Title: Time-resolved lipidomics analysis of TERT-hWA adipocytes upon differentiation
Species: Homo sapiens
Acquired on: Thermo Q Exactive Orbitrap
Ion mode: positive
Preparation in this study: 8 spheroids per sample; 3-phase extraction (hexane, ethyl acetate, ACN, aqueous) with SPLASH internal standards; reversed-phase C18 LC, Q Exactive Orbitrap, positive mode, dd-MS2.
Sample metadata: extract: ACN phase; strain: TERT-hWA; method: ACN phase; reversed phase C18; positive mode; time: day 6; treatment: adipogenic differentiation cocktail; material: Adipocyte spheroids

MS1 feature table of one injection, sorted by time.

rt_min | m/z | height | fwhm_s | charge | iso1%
34.37 | 526.7285 | 9.6e3 | 74 | - | -
34.37 | 516.6990 | 9.0e3 | 46 | - | -
34.42 | 582.7429 | 1.2e4 | 85 | - | -
34.42 | 368.2651 | 1.0e4 | 93 | - | -
34.42 | 636.7031 | 1.0e4 | 27 | - | -
34.42 | 278.1968 | 9.8e3 | 60 | - | -
34.46 | 453.8008 | 1.1e4 | 60 | - | -
34.46 | 366.2495 | 1.1e4 | 90 | - | -
34.46 | 285.1314 | 1.0e4 | 25 | - | -
34.46 | 258.9080 | 9.7e3 | 33 | - | -
34.46 | 388.3428 | 9.2e3 | 22 | - | -
34.51 | 446.2764 | 7.7e3 | 16 | - | -
34.56 | 271.1701 | 1.1e4 | 25 | - | -
34.60 | 538.1646 | 1.0e4 | 24 | - | -
34.60 | 394.3537 | 9.0e3 | 30 | - | -
34.65 | 287.1547 | 1.2e4 | 22 | - | -
34.65 | 313.2355 | 9.2e3 | 38 | - | -
34.69 | 298.9009 | 9.6e3 | 57 | - | -
34.69 | 574.7317 | 8.4e3 | 35 | - | -
